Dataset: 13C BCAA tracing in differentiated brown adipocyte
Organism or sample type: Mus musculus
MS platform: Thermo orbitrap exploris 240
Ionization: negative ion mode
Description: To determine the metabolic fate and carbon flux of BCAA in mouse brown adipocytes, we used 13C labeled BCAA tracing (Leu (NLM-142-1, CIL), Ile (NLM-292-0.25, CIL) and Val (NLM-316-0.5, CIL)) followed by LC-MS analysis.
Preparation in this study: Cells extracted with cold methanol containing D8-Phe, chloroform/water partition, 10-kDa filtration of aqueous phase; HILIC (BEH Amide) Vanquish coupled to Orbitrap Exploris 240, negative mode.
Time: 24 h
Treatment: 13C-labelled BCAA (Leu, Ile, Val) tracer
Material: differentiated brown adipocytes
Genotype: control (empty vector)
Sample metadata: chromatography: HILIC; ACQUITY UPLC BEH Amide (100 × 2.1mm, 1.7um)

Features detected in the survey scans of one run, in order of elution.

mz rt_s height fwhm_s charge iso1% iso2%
155.002 149 1.9e6 11 - - -
87.009 150 2.0e7 2 - - -
146.966 150 1.6e6 15 - - -
87.009 152 6.0e7 3 - - -
209.095 152 2.5e6 10 - - -
87.009 152 9.0e7 3 - - -
87.009 153 1.3e8 3 1 10 2
137.987 153 1.1e7 8 - - -
137.092 154 5.0e6 8 - - -
87.009 155 2.5e8 5 1 5 1
179.035 156 8.5e6 4 - - -
121.030 156 4.1e6 6 - - -
146.966 157 2.2e6 23 - - -
179.035 158 8.0e6 4 - - -
87.009 159 2.3e8 4 1 6 1
202.079 159 1.3e8 20 1 14 -
197.007 159 6.2e6 17 - - -
137.987 160 1.5e7 6 - - -
131.071 161 1.9e6 16 1 9 -
222.964 161 1.6e6 24 - - -
87.009 162 2.4e8 6 - - -
137.092 162 6.6e6 14 - - -
179.035 162 3.7e6 6 - - -
133.078 162 1.3e6 5 1 5 -
183.044 164 4.9e6 5 - - -
112.988 165 3.3e6 32 - - -
87.009 166 1.7e8 9 - - -
195.079 168 2.1e6 6 - - -
137.987 169 1.6e7 13 1 2 5
88.012 169 9.0e6 6 - - -
247.985 169 1.3e6 20 - - -
87.009 172 1.6e8 4 1 0 -
88.012 172 8.2e6 4 - - -
137.092 172 5.1e6 5 - - -
265.057 172 1.9e6 16 1 12 -
169.012 172 1.6e6 26 1 8 -
87.009 173 1.5e8 5 1 0 -
131.071 173 1.5e6 15 - - -
333.092 175 1.3e6 22 1 16 -
197.032 177 6.9e6 9 1 7 -
87.009 178 5.5e7 4 - - -
255.109 178 1.4e7 11 1 9 2
122.073 179 2.6e6 3 - - -
231.064 179 1.7e6 12 1 8 32
195.079 180 3.3e6 8 1 6 -
163.061 180 3.1e6 5 - - -
155.002 180 2.2e6 19 - - -
146.966 180 2.1e6 9 - - -
76.040 180 1.9e6 4 - - -
117.056 183 1.8e6 6 1 5 -
122.073 183 1.0e7 7 1 0 1
163.061 183 4.4e6 7 - - -
195.087 183 4.0e6 11 1 8 -
87.009 184 1.6e7 7 - - -
141.017 184 3.8e6 7 - - -
204.067 185 1.9e6 7 1 13 -
307.112 187 4.7e6 9 1 16 4
124.991 187 2.1e6 5 - - -
155.002 188 2.6e6 12 - - -
146.966 189 2.3e6 7 - - -
124.991 190 2.4e6 8 1 2 4
111.020 192 1.3e6 17 1 8 2
141.017 192 3.1e6 4 - - -
92.928 194 3.0e6 2 - - -
209.949 195 4.6e6 6 1 13 13
122.976 195 2.5e6 8 - - -
305.097 195 1.4e6 4 1 15 -
213.017 196 2.1e6 7 1 7 33
182.930 196 1.3e6 7 1 12 39
92.928 196 4.1e6 6 - - -
94.925 196 2.7e6 9 - - -
199.038 196 2.1e6 8 1 7 36
323.107 197 1.2e6 3 1 13 -
306.058 198 6.1e6 7 1 12 2
202.079 200 9.6e7 9 1 14 -
279.039 200 8.2e7 7 1 12 31
243.062 200 6.1e6 8 1 12 2
201.054 202 6.0e6 6 1 7 30
142.973 202 1.6e6 6 - - -
140.976 202 1.5e6 6 - - -
343.088 203 7.9e6 3 1 15 35
307.112 203 6.9e6 4 1 16 3
72.943 203 1.3e6 8 - - -
195.976 204 1.3e6 21 - - -
70.946 205 1.7e6 23 - - -
142.973 205 1.7e6 16 - - -
140.976 206 1.7e6 16 - - -
236.093 212 2.2e6 3 1 14 -
302.066 212 1.4e6 7 1 12 32
307.112 214 5.7e6 4 1 16 4
343.088 214 4.4e6 4 1 15 36
89.024 215 2.9e6 11 - - -
112.986 216 4.0e6 7 - - -
98.025 216 1.3e6 2 - - -
176.039 217 1.8e6 3 1 6 5
89.024 218 3.5e6 7 1 5 1
112.986 220 4.9e6 3 1 2 -
89.024 221 4.3e6 11 1 4 1
196.029 221 2.0e6 3 - - -
166.018 221 1.8e6 3 - - -
152.002 221 6.1e6 3 - - -
112.986 221 5.0e6 5 1 2 -
182.930 221 1.4e6 3 - - -
92.928 221 1.3e6 4 - - -
122.073 222 7.4e7 3 1 0 1
117.056 222 1.8e7 3 1 5 1
203.082 222 1.0e7 4 - - -
98.025 222 9.3e6 7 - - -
151.061 222 3.8e6 5 - - -
121.069 222 3.0e6 3 1 14 10
209.949 222 2.8e6 3 1 13 14
146.966 223 1.7e6 3 - - -
98.025 224 9.7e6 7 1 11 9
192.067 226 1.3e7 5 1 11 -
112.987 226 2.4e6 3 1 8 -
181.051 227 7.0e6 3 1 10 1
146.966 229 2.3e6 11 - - -
98.025 230 6.5e6 3 - - -
115.004 233 1.8e6 13 - - -
141.017 235 1.2e6 4 - - -
151.061 236 3.3e6 12 - - -
98.025 237 6.3e6 7 - - -
101.024 237 1.6e6 8 - - -
141.017 237 1.3e6 4 - - -
89.024 239 1.4e6 3 - - -
115.004 240 6.9e6 2 1 17 8
115.004 241 7.0e6 9 1 17 8
101.024 241 1.7e6 4 - - -
101.024 243 1.7e6 2 1 12 8
134.047 244 1.8e6 16 1 6 -
101.024 245 1.7e6 4 1 12 -
146.966 246 2.0e6 32 - - -
98.025 247 2.6e6 3 - - -
115.004 248 5.2e6 13 - - -
98.025 251 1.9e6 4 - - -
101.024 251 1.5e6 4 - - -
151.061 253 2.8e6 8 - - -
209.949 253 1.6e6 9 - - -
101.024 253 1.5e6 12 - - -
98.025 254 1.6e6 7 - - -
141.017 254 1.4e6 5 1 5 -
89.024 255 1.4e6 3 - - -
141.017 258 1.5e6 10 - - -
89.024 261 1.5e6 8 - - -
89.024 264 2.2e8 4 - - -
209.949 264 1.9e6 4 1 15 -
112.988 264 1.3e6 15 - - -
89.024 267 1.0e9 3 1 0 1
202.079 267 6.3e8 5 1 14 -
187.042 267 9.1e7 6 1 8 3
90.028 267 5.1e7 5 1 12 7
186.046 267 2.2e7 6 1 0 36
179.056 267 7.2e6 4 1 11 -
201.038 267 3.2e6 7 1 10 -
221.012 267 2.4e6 6 1 11 -
203.074 267 2.3e6 4 - - -
87.009 267 1.6e6 7 1 10 26
203.085 267 1.3e6 5 - - -
203.086 267 1.2e6 5 - - -
89.024 267 7.0e8 5 1 0 2
112.986 270 1.5e6 8 1 6 -
89.024 271 1.9e8 4 1 5 -
221.012 271 2.1e6 4 - - -
89.024 273 1.5e8 5 1 7 -
132.013 273 1.5e6 3 1 5 6
115.004 274 5.8e6 16 - - -
115.004 276 5.8e6 5 - - -
107.053 276 1.6e6 4 - - -
89.024 278 4.9e7 6 - - -
103.040 278 4.9e6 3 1 5 2
107.054 278 3.5e7 3 - - -
76.040 278 2.8e6 3 - - -
106.050 278 1.3e6 3 1 10 -
151.061 279 3.0e6 34 - - -
115.004 281 5.9e6 6 - - -
146.966 281 1.7e6 13 - - -
186.046 283 1.7e6 2 - - -
115.004 283 5.2e6 8 - - -
89.024 284 2.0e7 10 - - -
107.054 284 1.0e7 4 - - -
243.062 285 1.5e6 5 1 11 -
115.004 291 2.8e6 5 - - -
187.042 293 3.5e6 3 1 10 -
190.072 296 1.3e6 4 1 10 -
164.072 298 3.9e7 4 1 10 -
146.966 298 2.0e6 14 - - -
134.047 298 1.9e6 33 1 7 -
172.122 298 7.8e6 4 1 9 -
151.061 298 2.7e6 13 - - -
283.079 299 1.9e6 6 1 11 18
112.986 299 1.5e6 19 - - -
141.017 301 1.7e6 9 - - -
136.108 303 7.8e6 2 - - -
130.087 303 4.2e6 4 1 6 6
216.088 304 1.6e6 3 1 9 -
215.033 304 1.3e6 7 1 6 31
141.017 306 1.7e6 5 - - -
89.024 308 1.1e7 7 - - -
202.079 309 1.7e8 8 1 14 -
254.080 309 6.1e6 4 1 9 34
